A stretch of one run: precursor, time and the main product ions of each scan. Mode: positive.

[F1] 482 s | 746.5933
masses = np.array([125.0028, 134.0802, 175.1375, 183.1022, 184.0749, 185.0827, 221.0299, 294.2374, 311.7696, 379.1635, 397.2345, 400.2299, 414.2574, 435.3137, 454.1908, 546.2225, 558.0002, 605.5450, 606.5519, 626.5283, 651.1063, 684.6062, 703.9896, 705.1453, 728.5027, 728.7093, 744.4663, 744.5979])
heights = np.array([6, 5, 7, 4, 100, 5, 4, 5, 4, 3, 6, 3, 3, 4, 4, 3, 3, 4, 4, 4, 3, 4, 3, 3, 3, 3, 3, 17])

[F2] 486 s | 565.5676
masses = np.array([157.0862, 175.0284, 184.1030, 230.9291, 281.2927, 282.2735, 283.0998, 283.2860, 284.2836, 286.9030, 299.2973, 302.0935, 307.0682, 309.3300, 310.3107, 311.3199, 315.2046, 315.9308, 328.3415, 350.7164, 412.4631, 478.3254, 526.0398, 563.3539, 563.4545])
heights = np.array([24, 31, 33, 35, 37, 73, 19, 34, 26, 30, 4, 8, 19, 28, 100, 69, 16, 30, 36, 26, 29, 7, 17, 15, 26])

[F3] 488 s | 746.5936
masses = np.array([184.0731, 185.0784, 201.0755, 202.0066, 218.1063, 293.2020, 298.0085, 329.2280, 361.1670, 369.3403, 430.3120, 466.4749, 475.9704, 481.3265, 545.0100, 557.5914, 604.6102, 605.5598, 606.5530, 664.0232, 691.5421, 708.9181, 742.5828, 743.5722, 744.4716, 744.5885])
heights = np.array([100, 7, 4, 10, 6, 9, 7, 5, 7, 4, 5, 4, 5, 4, 3, 4, 4, 6, 4, 6, 3, 4, 5, 3, 5, 13])

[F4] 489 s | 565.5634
masses = np.array([147.1143, 281.2826, 282.2886, 294.1470, 297.9013, 300.3007, 309.3254, 310.3181, 327.3152, 328.3360, 390.9626, 499.2651, 506.3711, 519.4340, 543.3691, 563.3396, 563.3915, 565.5645])
heights = np.array([24, 27, 60, 19, 37, 27, 8, 92, 5, 21, 11, 31, 9, 13, 7, 15, 41, 100])

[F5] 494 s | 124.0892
masses = np.array([121.9327, 124.0887])
heights = np.array([6, 100])

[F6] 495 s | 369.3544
masses = np.array([113.1311, 121.1034, 122.1056, 123.1154, 125.0159, 135.1145, 145.1031, 147.1151, 161.1313, 162.1456, 175.1511, 176.1583, 189.1655, 204.1886, 215.1764, 228.0876, 233.2244, 239.1897, 243.2208, 244.2165, 259.2418, 271.2370, 273.1475, 286.2420, 308.1915, 340.3309, 369.3526])
heights = np.array([12, 8, 14, 8, 15, 20, 6, 7, 12, 8, 20, 11, 6, 8, 6, 10, 9, 13, 9, 9, 10, 8, 12, 8, 3, 11, 100])

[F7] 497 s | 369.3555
masses = np.array([91.0575, 95.0820, 103.0573, 111.1215, 133.1020, 135.1144, 147.1111, 149.1333, 150.1320, 160.9296, 161.1310, 165.1478, 175.1440, 177.1342, 177.1597, 195.1102, 207.1234, 215.1822, 229.1954, 230.1911, 231.1638, 231.2133, 243.2063, 276.2004, 284.8079, 287.2791, 355.0677, 367.3261])
heights = np.array([44, 100, 28, 42, 76, 50, 81, 31, 35, 42, 85, 51, 34, 48, 43, 32, 33, 51, 59, 33, 36, 29, 34, 32, 28, 38, 45, 85])

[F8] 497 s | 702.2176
masses = np.array([223.0621, 224.0686, 225.0424, 226.0390, 265.0222, 267.0060, 267.9999, 281.0486, 297.0706, 299.0597, 300.0657, 341.0228, 355.0668, 356.0697, 359.0258, 361.0359, 371.1064, 372.1036, 373.1013, 374.0929, 415.0379, 429.0886, 430.0976, 431.0963, 445.1209, 446.1116, 447.1092, 667.1730])
heights = np.array([51, 18, 33, 19, 20, 23, 31, 15, 31, 49, 23, 48, 93, 42, 25, 26, 100, 34, 42, 20, 15, 69, 17, 25, 100, 49, 15, 18])

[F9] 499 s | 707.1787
masses = np.array([221.1070, 223.0611, 231.1145, 274.9199, 284.9046, 286.9948, 301.2268, 357.0691, 362.1888, 430.0891, 446.1220, 448.1035, 490.3521, 520.9514, 545.4485, 563.4792, 565.2827, 579.4943, 664.0875, 669.9340, 691.4355, 703.4545, 703.5637, 704.2185, 704.5457, 705.5253])
heights = np.array([50, 100, 56, 46, 33, 27, 27, 37, 34, 46, 42, 43, 44, 59, 44, 27, 9, 45, 29, 44, 47, 15, 27, 53, 9, 15])

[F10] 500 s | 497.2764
masses = np.array([95.0869, 123.0406, 180.9904, 186.1124, 243.1328, 277.2148, 321.1400, 326.7783, 328.0585, 351.9537, 381.1489, 399.2282, 411.7467, 432.7397, 435.7389, 441.2203, 448.7188, 461.4019])
heights = np.array([50, 44, 58, 11, 65, 95, 56, 20, 64, 69, 79, 100, 69, 53, 32, 65, 50, 57])

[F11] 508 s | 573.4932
masses = np.array([101.0737, 168.0379, 199.0851, 217.0363, 245.1614, 293.1061, 307.1131, 331.1564, 347.1630, 390.0276, 502.3818, 508.9187, 564.7856, 573.4872])
heights = np.array([18, 12, 9, 15, 8, 10, 17, 8, 11, 7, 20, 4, 5, 100])

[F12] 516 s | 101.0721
masses = np.array([100.0778, 101.0734, 101.1124])
heights = np.array([55, 100, 20])

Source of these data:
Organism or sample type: Homo sapiens
Mass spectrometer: maXis
Study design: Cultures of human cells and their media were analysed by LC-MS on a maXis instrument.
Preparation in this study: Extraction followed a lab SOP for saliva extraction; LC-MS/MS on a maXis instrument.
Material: cell culture
Method: maXis
Study: Human cell cultures
